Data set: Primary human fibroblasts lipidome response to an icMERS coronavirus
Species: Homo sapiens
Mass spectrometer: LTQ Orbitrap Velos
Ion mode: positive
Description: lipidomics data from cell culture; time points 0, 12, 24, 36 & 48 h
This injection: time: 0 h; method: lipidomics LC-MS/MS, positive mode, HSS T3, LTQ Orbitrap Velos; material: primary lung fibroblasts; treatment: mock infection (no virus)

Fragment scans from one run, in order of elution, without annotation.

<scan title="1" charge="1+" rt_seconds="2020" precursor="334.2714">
<mz>95.076 135.090 150.069 165.102 175.161 176.021 203.076 206.163 238.240 247.239 250.124 276.208 289.268 290.139 294.256 316.388 317.332 317.936</mz>
<rel>345 136 149 205 263 180 156 208 176 263 284 485 141 210 208 1000 190 224</rel>
</scan>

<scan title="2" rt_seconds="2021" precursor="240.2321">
<mz>100.046 136.104 137.165 150.055 156.159 157.081 159.154 164.208 171.118 180.213 181.169 183.152 195.237 198.124 199.093 207.179 208.205 222.239</mz>
<rel>1000 150 110 287 217 126 103 193 151 532 851 100 530 417 139 213 275 676</rel>
</scan>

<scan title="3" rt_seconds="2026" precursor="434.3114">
<mz>212.915 321.197 322.071 322.961 323.998 349.142 363.405 374.294 375.263 376.448 377.442 388.333 392.357 398.291 399.351 415.402 416.368 417.446</mz>
<rel>88 165 211 533 95 234 95 120 100 277 98 93 113 83 107 199 1000 443</rel>
</scan>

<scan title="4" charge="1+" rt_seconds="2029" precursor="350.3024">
<mz>107.135 123.887 128.953 136.867 162.918 198.818 200.135 314.866 320.292 332.367</mz>
<rel>45 37 113 43 39 51 45 41 1000 37</rel>
</scan>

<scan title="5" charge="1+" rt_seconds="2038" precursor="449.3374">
<mz>123.146 151.079 181.185 229.141 233.267 290.314 327.337 331.303 359.395 379.275 389.416 391.413 393.298 403.482 404.306 407.449 413.496 432.476</mz>
<rel>235 138 162 181 152 138 192 152 160 157 1000 492 230 268 185 229 532 329</rel>
</scan>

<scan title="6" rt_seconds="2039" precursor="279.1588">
<mz>149.023</mz>
<rel>1000</rel>
</scan>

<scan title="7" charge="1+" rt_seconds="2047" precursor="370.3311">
<mz>95.085 97.101 109.101 111.117 113.096 123.117 125.132 127.112 137.132 149.060 151.148 305.320 323.330 328.321 334.310 340.357 352.323 370.334</mz>
<rel>480 582 432 344 102 301 83 129 111 108 93 153 85 538 306 258 247 1000</rel>
</scan>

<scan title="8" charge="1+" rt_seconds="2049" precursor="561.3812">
<mz>311.271 371.410 431.426 439.322 459.832 473.435 475.095 501.235 502.218 503.427 505.925 516.404 517.008 519.418 525.658 543.489 544.497 553.257</mz>
<rel>93 76 75 81 85 71 97 409 144 285 113 176 75 177 150 1000 244 202</rel>
</scan>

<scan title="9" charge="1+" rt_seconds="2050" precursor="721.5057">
<mz>183.963 437.344 467.473 529.675 579.937 597.776 606.660 623.670 637.293 640.491 663.396 664.278 666.145 703.062 703.827 704.858 705.748 712.750</mz>
<rel>1000 346 220 239 301 459 365 238 482 490 342 299 346 549 381 376 514 309</rel>
</scan>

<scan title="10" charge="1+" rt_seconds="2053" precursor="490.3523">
<mz>151.061 329.295 434.492 445.527 448.025 455.496 472.652 473.407 482.140</mz>
<rel>47 122 45 68 34 167 279 1000 42</rel>
</scan>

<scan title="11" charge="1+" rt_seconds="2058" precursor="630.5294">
<mz>363.295 475.451 476.449 518.474 519.471 613.551</mz>
<rel>31 97 144 1000 206 52</rel>
</scan>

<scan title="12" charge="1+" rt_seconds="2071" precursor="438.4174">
<mz>139.984 141.027 155.129 156.045 214.132 284.327 294.313 348.400 349.396 350.375 365.373 380.273 382.248 383.259 393.357 408.481 420.461 421.432</mz>
<rel>629 61 309 355 53 76 46 1000 56 181 198 45 91 86 326 103 471 905</rel>
</scan>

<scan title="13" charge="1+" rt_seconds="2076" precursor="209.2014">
<mz>98.086 100.080 109.107 121.029 131.020 150.130 151.109 152.115 153.145 166.847 168.033 173.099 181.169 182.177 191.088 192.210</mz>
<rel>126 49 56 40 31 77 55 66 157 48 143 55 184 270 1000 75</rel>
</scan>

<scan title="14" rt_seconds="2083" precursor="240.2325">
<mz>71.974 86.086 123.931 125.085 135.047 151.179 154.087 168.218 169.022 180.155 181.048 182.181 183.163 194.180 195.025 208.126 222.231 223.182</mz>
<rel>94 813 111 99 134 213 166 174 141 426 594 146 160 180 404 159 1000 558</rel>
</scan>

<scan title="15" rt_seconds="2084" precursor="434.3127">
<mz>91.015 98.984 128.954 140.856 184.113 189.042 210.951 217.845 278.106 325.836 401.219 406.498 434.309</mz>
<rel>126 1000 233 132 159 143 300 128 140 142 146 141 568</rel>
</scan>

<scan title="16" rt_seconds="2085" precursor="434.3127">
<mz>210.979 290.340 320.970 323.029 325.056 331.048 358.668 375.127 376.453 377.407 378.423 392.418 416.464 417.414 418.441 425.095 425.976 429.455</mz>
<rel>149 140 178 948 321 136 173 209 526 187 186 217 1000 822 249 275 133 161</rel>
</scan>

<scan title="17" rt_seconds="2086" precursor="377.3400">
<mz>111.050 123.085 125.167 149.125 151.143 195.203 227.235 261.206 265.184 289.160 293.201 307.302 317.095 319.376 336.187 341.404 359.392 377.343</mz>
<rel>44 51 48 99 86 72 68 45 48 62 72 41 46 213 53 66 604 1000</rel>
</scan>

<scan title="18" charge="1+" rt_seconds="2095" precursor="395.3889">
<mz>95.021 109.136 111.118 124.984 137.159 151.105 165.117 191.170 193.192 239.241 335.311 339.378 351.365 354.403 359.377 367.429 377.425 378.385</mz>
<rel>69 88 72 64 66 86 80 81 74 61 106 80 132 172 156 73 1000 91</rel>
</scan>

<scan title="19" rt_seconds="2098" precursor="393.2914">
<mz>114.116 123.053 148.972 149.997 151.026 179.152 191.110 279.273 280.203 281.202 333.346 337.363 347.393 351.362 357.443 365.279 375.442 376.297</mz>
<rel>72 84 335 207 237 85 120 122 239 373 145 172 77 115 116 81 1000 690</rel>
</scan>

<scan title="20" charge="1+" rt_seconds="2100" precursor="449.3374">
<mz>123.054 267.280 375.432 389.410 391.346 393.261 407.348 431.441 432.334 433.158</mz>
<rel>62 32 43 188 68 51 50 1000 62 36</rel>
</scan>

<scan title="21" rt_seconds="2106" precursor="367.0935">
<mz>95.024 109.047 122.991 137.021 141.097 151.158 181.126 205.105 233.231 291.295 307.327 309.141 310.311 311.223 321.359 331.350 340.101 349.269</mz>
<rel>89 49 112 50 54 48 56 102 52 64 55 626 61 130 51 186 221 1000</rel>
</scan>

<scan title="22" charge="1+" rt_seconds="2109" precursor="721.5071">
<mz>183.985 184.953 465.242 476.415 517.538 606.729 621.389 636.624 637.400 652.673 661.193 663.462 676.105 677.372 685.338 703.239 704.171 712.600</mz>
<rel>588 411 212 183 295 261 301 332 228 204 299 1000 384 515 217 781 653 240</rel>
</scan>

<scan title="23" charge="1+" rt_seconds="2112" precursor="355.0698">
<mz>109.107 123.096 175.090 192.065 211.082 264.252 265.204 267.075 268.191 269.045 270.165 283.209 285.049 295.253 299.232 336.371 337.397 338.400</mz>
<rel>125 104 79 109 76 163 167 1000 82 79 77 128 336 121 310 357 775 115</rel>
</scan>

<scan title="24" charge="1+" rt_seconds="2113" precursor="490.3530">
<mz>151.089 196.252 207.158 221.186 302.255 329.224 378.389 387.291 430.425 446.495 448.223 455.265 471.653 473.416 481.898 484.767</mz>
<rel>70 38 64 41 31 137 83 38 118 36 68 187 90 1000 138 34</rel>
</scan>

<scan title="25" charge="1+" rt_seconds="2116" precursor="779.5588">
<mz>296.144 339.323 597.601 638.612 654.855 655.780 656.616 720.551 721.693 722.371 734.955 735.572 743.403 749.365 753.263 754.465 760.941 761.712</mz>
<rel>108 147 141 97 132 1000 101 359 713 122 187 165 122 146 136 100 166 295</rel>
</scan>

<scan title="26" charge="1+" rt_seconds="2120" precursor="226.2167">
<mz>100.105 114.007 122.142 136.032 140.114 150.176 154.158 155.173 166.193 167.104 168.896 191.218 192.180 193.149 195.178 208.137 209.173 210.196</mz>
<rel>436 134 136 84 109 105 302 128 887 896 316 143 255 149 118 1000 476 79</rel>
</scan>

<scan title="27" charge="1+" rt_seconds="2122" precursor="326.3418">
<mz>98.984 101.876 125.066 128.954 153.070 164.920 233.037 251.046 270.317 272.099 326.342</mz>
<rel>48 9 10 12 20 13 20 13 13 9 1000</rel>
</scan>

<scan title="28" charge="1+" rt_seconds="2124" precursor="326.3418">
<mz>105.023 133.165 175.022 183.210 205.134 219.108 221.265 237.226 242.081 245.087 251.040 252.141 267.256 270.306 283.191 284.129 285.348 309.356</mz>
<rel>51 127 127 78 52 44 72 52 54 92 1000 85 193 74 62 50 134 483</rel>
</scan>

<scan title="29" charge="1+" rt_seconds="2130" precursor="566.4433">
<mz>183.946 207.118 369.430 393.413 481.467 493.540 503.436 506.494 507.473 511.392 521.382 530.476 531.533 535.780 548.457 549.415 552.415 557.551</mz>
<rel>76 66 1000 76 90 83 83 162 193 306 171 137 118 68 968 336 76 190</rel>
</scan>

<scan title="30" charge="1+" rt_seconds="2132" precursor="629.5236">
<mz>98.096 140.107 363.274 388.282 431.336 461.334 475.399 487.399 500.405 517.397 543.461 555.464 556.469 557.477 614.498 629.522</mz>
<rel>33 59 163 69 804 61 487 68 43 569 197 34 24 52 37 1000</rel>
</scan>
